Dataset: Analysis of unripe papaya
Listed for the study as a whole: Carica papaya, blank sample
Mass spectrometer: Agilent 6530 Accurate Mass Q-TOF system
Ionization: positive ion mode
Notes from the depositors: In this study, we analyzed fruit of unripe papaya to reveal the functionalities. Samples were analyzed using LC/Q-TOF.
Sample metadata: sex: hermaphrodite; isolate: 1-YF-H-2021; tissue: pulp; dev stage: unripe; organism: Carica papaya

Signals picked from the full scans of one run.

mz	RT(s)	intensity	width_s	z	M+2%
712.601	2347	2.0e3	27	-	-
256.225	2347	1.7e3	5	-	-
452.321	2348	1.5e3	3	-	-
244.188	2348	1.7e3	2	-	-
656.537	2348	1.5e3	17	-	-
130.050	2349	1.6e3	13	-	-
122.096	2349	1.5e3	7	-	-
707.491	2350	1.6e3	22	-	-
666.461	2350	1.7e3	26	-	-
449.329	2350	1.6e3	11	-	-
725.579	2350	1.4e3	3	-	-
586.434	2351	1.4e3	10	-	-
696.503	2351	1.3e3	5	-	-
736.532	2352	1.3e3	12	-	-
707.486	2352	1.4e3	2	-	-
312.360	2353	1.5e3	20	-	-
714.582	2353	1.4e3	3	-	-
155.148	2353	1.4e3	11	-	-
723.513	2354	2.8e3	35	-	-
761.216	2354	2.0e3	131	-	-
226.179	2354	1.8e3	25	-	-
670.556	2354	1.4e3	17	-	-
725.571	2354	2.3e3	4	-	-
781.573	2355	1.3e3	3	2	-
781.571	2356	1.4e3	4	-	-
228.195	2358	3.2e3	40	-	-
765.543	2358	1.7e3	12	-	-
681.482	2358	2.1e3	11	-	-
427.307	2358	1.4e3	1	-	-
700.575	2358	1.4e3	4	-	-
743.583	2359	4.0e3	14	-	-
760.216	2360	3.5e3	183	-	-
782.568	2360	1.3e3	9	-	-
781.562	2361	1.4e3	3	-	-
452.323	2361	1.4e3	1	-	-
780.543	2361	1.7e3	14	-	-
744.585	2361	1.5e3	15	-	-
572.435	2361	1.4e3	8	-	-
678.492	2362	1.6e3	3	-	-
172.100	2363	1.7e3	5	-	-
279.158	2364	2.4e3	24	-	-
427.309	2364	1.4e3	3	-	-
640.584	2364	3.2e3	14	1	-
678.478	2365	1.7e3	2	-	-
780.534	2365	1.4e3	3	-	-
449.333	2365	1.3e3	10	-	-
130.050	2365	2.0e3	19	-	-
494.563	2365	1.5e3	10	-	-
781.563	2365	1.5e3	3	-	-
735.498	2367	2.5e3	3	-	-
494.561	2367	1.5e3	8	-	-
709.501	2367	1.4e3	4	-	-
452.321	2367	1.3e3	2	-	-
502.409	2368	1.6e3	15	-	-
480.425	2368	1.4e3	2	-	-
764.530	2369	2.6e3	9	1	-
193.145	2369	1.3e3	10	-	-
480.422	2370	1.4e3	7	-	-
737.506	2370	1.6e3	3	-	-
670.554	2371	1.8e3	24	1	-
752.600	2371	2.5e3	19	1	-
452.322	2371	1.4e3	4	-	-
572.431	2371	1.3e3	5	-	-
792.587	2372	1.5e3	20	-	-
771.613	2373	2.4e3	22	-	-
684.565	2373	1.5e3	29	1	-
377.267	2373	2.7e3	15	-	-
698.577	2373	1.4e3	2	-	-
770.612	2374	4.0e3	22	-	-
436.396	2374	1.8e3	12	-	-
670.563	2374	1.3e3	2	-	-
714.579	2374	1.3e3	3	-	-
753.610	2375	1.4e3	10	-	-
392.368	2376	1.9e3	13	1	-
130.051	2376	1.7e3	6	-	-
628.369	2376	1.7e3	2	-	-
712.600	2377	1.6e3	5	-	-
749.509	2377	1.6e3	13	-	-
779.507	2377	1.7e3	12	-	-
723.501	2378	1.9e3	13	-	-
764.537	2378	1.3e3	2	-	-
709.481	2379	4.1e3	15	-	-
750.511	2379	1.6e3	8	1	-
444.392	2379	1.4e3	2	-	-
778.503	2379	4.1e3	14	-	-
737.495	2379	2.7e3	13	-	-
680.464	2379	2.3e3	13	1	-
444.395	2382	1.6e3	2	-	-
700.568	2382	1.6e3	9	-	-
244.189	2383	1.5e3	14	-	-
700.578	2384	1.4e3	2	-	-
752.606	2384	1.6e3	4	-	-
377.267	2385	3.0e3	15	-	-
714.587	2385	1.5e3	13	-	-
452.322	2386	1.3e3	5	-	-
726.616	2387	2.1e3	43	-	-
713.599	2387	1.7e3	10	-	-
700.574	2387	1.5e3	4	-	-
699.588	2387	1.3e3	7	-	-
628.375	2388	2.3e3	57	-	-
433.328	2388	1.3e3	9	-	-
712.603	2388	2.4e3	41	-	-
679.454	2388	2.1e3	2	-	-
730.513	2388	2.0e3	5	-	-
226.178	2388	1.9e3	9	-	-
656.540	2388	1.6e3	17	-	-
743.589	2388	1.5e3	4	-	-
489.396	2388	1.5e3	19	-	-
694.499	2388	1.4e3	9	-	-
117.092	2388	1.4e3	7	-	-
714.592	2388	1.3e3	4	-	-
428.380	2388	1.3e3	14	-	-
528.416	2389	1.6e3	10	-	-
786.598	2389	1.3e3	7	-	-
179.069	2389	1.3e3	27	-	-
736.499	2389	1.6e3	4	-	-
444.393	2391	2.0e3	12	1	-
735.492	2391	1.8e3	4	-	-
228.195	2391	3.3e3	41	-	-
714.584	2391	1.5e3	12	-	-
650.441	2391	1.5e3	10	1	-
528.414	2391	1.4e3	2	-	-
699.591	2391	1.4e3	8	-	-
727.616	2391	1.3e3	14	-	-
244.189	2391	2.1e3	12	-	-
743.581	2391	1.7e3	8	-	-
763.526	2392	1.4e3	8	-	-
700.573	2392	1.7e3	16	-	-
452.321	2392	1.3e3	6	-	-
670.558	2393	2.2e3	46	1	-
130.050	2393	1.9e3	40	-	-
948.660	2393	1.7e3	21	1	-
758.568	2393	1.4e3	16	-	-
684.561	2393	2.3e3	17	-	-
786.601	2393	1.4e3	14	-	-
679.490	2393	1.3e3	2	-	-
698.588	2394	2.7e3	42	-	-
740.629	2394	1.3e3	19	-	-
226.179	2394	2.0e3	32	-	-
713.607	2394	1.3e3	10	-	-
725.585	2394	1.3e3	3	-	-
732.546	2394	1.3e3	15	-	-
678.497	2394	1.8e3	15	-	-
957.578	2394	1.3e3	23	-	-
742.583	2395	3.9e3	18	-	-
172.097	2395	2.5e3	19	-	-
956.575	2395	2.5e3	22	-	-
712.598	2395	2.4e3	3	-	-
516.423	2395	1.3e3	30	-	-
312.360	2395	1.3e3	12	-	-
725.576	2396	1.6e3	17	-	-
447.346	2397	1.6e3	31	-	-
743.586	2397	2.3e3	10	-	-
449.336	2398	1.5e3	13	-	-
955.572	2399	3.9e3	24	-	-
724.571	2399	2.7e3	15	-	-
115.085	2399	2.4e3	224	-	-
684.557	2399	2.1e3	27	1	-
575.501	2399	1.9e3	15	-	-
313.272	2399	1.7e3	10	-	-
962.668	2400	1.7e3	3	-	-
114.091	2401	1.3e3	13	-	-
158.081	2401	1.3e3	9	-	-
312.361	2402	1.3e3	9	-	-
313.271	2403	1.5e3	9	-	-
721.504	2404	1.7e3	16	-	-
244.190	2404	1.6e3	23	-	-
963.675	2404	1.4e3	25	-	-
656.546	2405	1.4e3	6	-	-
575.498	2405	1.3e3	6	-	-
114.091	2406	1.4e3	6	-	-
962.671	2408	2.1e3	33	-	-
452.325	2409	1.5e3	6	-	-
489.395	2409	1.4e3	19	-	-
122.095	2410	1.6e3	22	-	-
340.391	2410	2.3e3	52	-	-
163.130	2411	3.3e3	140	-	-
704.517	2412	1.3e3	45	-	-
600.452	2413	1.8e3	14	1	-
452.322	2413	1.3e3	5	-	-
955.573	2415	1.5e3	5	-	-
823.508	2416	4.0e3	36	-	-
388.343	2416	1.4e3	1	-	-
547.394	2416	1.4e3	9	-	-
656.541	2416	1.5e3	20	-	-
452.328	2416	1.3e3	1	-	-
388.337	2417	1.3e3	4	-	-
402.355	2417	1.3e3	5	-	-
960.660	2417	1.8e3	3	-	-
485.424	2417	1.8e3	8	-	-
824.513	2418	2.5e3	35	-	-
373.326	2418	1.3e3	8	-	-
547.398	2418	1.5e3	9	-	-
312.357	2418	1.3e3	6	-	-
172.097	2419	2.3e3	12	-	-
420.317	2419	2.8e3	55	-	-
532.411	2422	2.0e3	16	-	-
452.327	2423	1.3e3	3	-	-
230.245	2423	1.5e3	10	-	-
226.180	2424	1.4e3	11	-	-
465.341	2424	1.4e3	4	-	-
531.405	2425	4.1e3	16	-	-
413.264	2425	3.1e3	9	1	-
430.242	2425	1.8e3	7	-	-
57.071	2425	1.3e3	8	-	-
71.086	2426	3.8e3	9	-	-
752.603	2426	1.3e3	24	-	-
436.342	2426	2.4e3	9	-	-
261.147	2427	3.9e3	9	1	-
450.345	2428	2.3e3	13	-	-
771.614	2428	1.3e3	23	-	-
770.612	2428	2.0e3	26	-	-
59.060	2430	3.1e3	47	-	-
436.340	2430	1.6e3	3	-	-
473.316	2431	1.6e3	8	-	-
961.660	2431	3.4e3	19	-	-
446.408	2432	1.9e3	15	-	-
312.359	2432	1.4e3	4	-	-
704.521	2432	1.3e3	6	-	-
371.313	2432	1.7e3	15	-	-
962.664	2432	1.6e3	7	-	-
704.512	2432	1.4e3	2	-	-
664.457	2433	1.8e3	6	-	-
471.411	2433	1.7e3	8	-	-
139.111	2433	1.6e3	10	-	-
244.190	2433	1.3e3	10	-	-
472.429	2433	2.0e3	15	-	-
450.353	2434	1.6e3	12	-	-
459.421	2434	2.8e3	15	-	-
315.252	2435	2.1e3	15	-	-
965.614	2435	2.0e3	23	-	-
761.223	2435	1.7e3	2	-	-
465.334	2435	2.4e3	16	-	-
340.389	2436	2.0e3	2	-	-
340.391	2437	1.9e3	18	-	-
531.409	2437	1.3e3	7	-	-
172.100	2437	1.6e3	4	-	-
962.669	2438	1.3e3	7	-	-
656.542	2439	1.3e3	13	-	-
684.564	2440	1.8e3	28	-	-
427.536	2441	2.8e3	2	-	-
663.454	2442	3.0e3	18	1	-
398.230	2442	2.6e3	19	-	-
656.543	2442	1.6e3	2	-	-
158.082	2442	1.3e3	3	-	-
664.455	2444	1.4e3	17	-	-
171.147	2444	2.6e3	59	-	-
338.338	2444	1.3e3	8	-	-
226.178	2445	1.9e3	17	-	-
670.551	2446	2.1e3	14	-	-
452.320	2446	1.3e3	2	-	-
704.516	2446	1.4e3	11	1	-
155.151	2447	1.3e3	4	-	-
671.551	2447	1.3e3	7	-	-
670.464	2448	2.6e3	9	1	-
760.217	2448	3.4e3	99	-	-
726.616	2448	1.7e3	29	-	-
429.377	2448	1.6e3	5	-	-
670.466	2450	2.2e3	5	-	-
398.231	2451	2.2e3	4	-	-
449.336	2451	3.0e3	22	-	-
678.496	2451	1.4e3	3	-	-
712.599	2452	1.9e3	17	1	-
539.162	2452	1.6e3	16	-	-
698.575	2453	1.4e3	3	-	-
172.097	2453	2.3e3	26	-	-
656.541	2454	1.4e3	17	-	-
226.179	2455	1.8e3	19	-	-
122.096	2456	1.3e3	11	-	-
781.558	2456	1.5e3	7	-	-
230.246	2457	1.3e3	15	-	-
398.230	2461	2.2e3	16	-	-
393.291	2461	1.3e3	12	-	-
115.085	2462	1.5e3	18	-	-
704.207	2463	2.2e3	9	-	-
112.086	2463	1.7e3	109	-	-
569.459	2464	1.5e3	9	-	-
340.391	2464	1.3e3	16	-	-
130.050	2464	1.9e3	50	-	-
731.536	2465	1.4e3	7	-	-
458.416	2467	1.7e3	9	-	-
691.468	2468	1.7e3	2	-	-
698.584	2468	1.3e3	4	-	-
172.096	2468	2.0e3	6	-	-
818.626	2469	1.8e3	22	-	-
704.513	2470	1.8e3	31	-	-
398.230	2470	1.6e3	15	1	-
172.096	2471	2.3e3	27	-	-
672.497	2471	1.5e3	3	-	-
783.564	2471	1.3e3	3	-	-
717.524	2472	1.3e3	10	-	-
449.336	2473	1.3e3	13	-	-
787.599	2474	3.0e3	27	-	-
172.098	2474	1.7e3	2	-	-
732.548	2474	2.6e3	24	1	25
798.531	2475	2.1e3	50	-	-
718.533	2475	1.3e3	8	-	-
730.534	2476	3.3e3	25	1	-
676.451	2476	3.0e3	21	-	-
636.420	2476	2.1e3	21	1	-
568.454	2476	4.1e3	33	-	-
674.439	2476	1.3e3	10	-	-
797.525	2477	3.4e3	49	-	-
756.545	2478	2.0e3	2	-	-
704.509	2478	1.4e3	6	-	-
420.316	2478	1.5e3	21	-	-
340.345	2479	2.2e3	4	-	-
340.352	2480	2.4e3	6	-	-
675.672	2480	1.9e3	10	-	-
677.457	2480	1.3e3	13	-	-
742.535	2481	1.7e3	19	1	-
691.472	2481	3.0e3	18	-	-
652.438	2481	1.9e3	21	1	-
130.049	2482	1.5e3	2	-	-
228.196	2482	2.0e3	2	-	-
717.523	2483	2.3e3	23	-	-
757.554	2483	1.5e3	14	-	-
114.091	2483	1.3e3	8	-	-
741.523	2483	2.2e3	21	-	-
718.530	2483	1.9e3	19	-	-
569.457	2483	1.7e3	19	-	-
279.157	2483	1.5e3	13	-	-
226.178	2484	1.3e3	3	-	-
740.519	2484	3.4e3	21	-	-
666.431	2484	1.8e3	15	-	-
672.423	2484	1.3e3	3	-	-
634.414	2484	1.3e3	2	-	-
634.405	2486	1.6e3	8	-	-
566.306	2487	2.3e3	19	-	-
758.219	2487	1.4e3	11	-	-
756.550	2487	2.7e3	32	-	-
228.194	2488	2.1e3	21	-	-
444.398	2488	1.3e3	7	-	-
691.483	2489	1.6e3	6	-	-
900.549	2489	1.4e3	3	-	-
608.389	2489	2.6e3	16	-	-
599.499	2489	1.5e3	19	-	-
904.584	2489	2.4e3	24	-	-
757.551	2490	1.3e3	14	-	-
905.591	2491	1.3e3	9	-	-
857.510	2492	1.7e3	16	-	-
785.583	2492	3.0e3	59	-	-
279.155	2493	1.4e3	2	-	-
577.513	2494	2.9e3	18	1	-
902.569	2494	2.5e3	24	-	-
835.529	2494	2.0e3	15	-	-
576.502	2494	4.1e3	17	-	-
880.582	2495	4.1e3	23	1	17
155.143	2495	1.3e3	2	-	-
903.573	2495	1.5e3	27	-	-
905.589	2497	1.3e3	8	-	-
714.502	2499	2.7e3	40	-	-
517.426	2499	2.2e3	36	-	-
228.195	2499	1.8e3	16	-	-
900.553	2500	1.9e3	22	-	-
261.109	2500	1.9e3	12	-	-
715.505	2503	1.5e3	40	-	-
172.096	2503	1.9e3	9	-	-
130.157	2504	1.6e3	10	-	-
130.049	2504	1.3e3	8	-	-
182.189	2504	1.3e3	15	-	-
112.086	2505	1.9e3	23	-	-
690.497	2505	2.6e3	25	-	-
530.434	2505	2.3e3	2	-	-
172.099	2508	1.8e3	2	-	-
537.353	2509	2.1e3	25	-	-
130.049	2513	1.8e3	38	-	-
158.087	2513	1.3e3	3	-	-
521.378	2513	1.3e3	28	-	-
392.285	2514	1.4e3	4	-	-
230.246	2514	1.3e3	28	-	-
172.096	2514	2.4e3	9	-	-
368.421	2514	1.7e3	2	-	-
114.091	2515	1.3e3	14	-	-
141.112	2515	2.3e3	17	-	-
279.158	2518	1.4e3	19	-	-
59.057	2518	1.5e3	3	-	-
118.086	2520	3.1e3	40	-	-
158.084	2520	1.3e3	7	-	-
530.438	2521	2.3e3	38	-	-
172.097	2522	2.8e3	18	-	-
228.194	2523	1.9e3	33	-	-
270.169	2524	1.3e3	16	-	-
261.108	2526	2.3e3	34	-	-
228.195	2531	1.5e3	2	-	-
171.147	2533	2.2e3	38	-	-
59.057	2534	1.3e3	16	-	-
163.130	2534	4.0e3	97	-	-
172.096	2540	2.1e3	8	-	-
114.090	2541	1.6e3	39	-	-
223.986	2546	2.1e3	3	-	-
172.095	2549	1.5e3	4	-	-
240.999	2551	1.3e3	3	-	-
169.051	2552	1.3e3	2	-	-
128.023	2554	2.7e3	25	-	-
265.013	2556	3.7e3	18	-	-
337.965	2556	1.8e3	5	-	-
170.048	2556	1.3e3	6	-	-
198.940	2556	1.3e3	2	-	-
185.065	2557	2.2e3	16	-	-
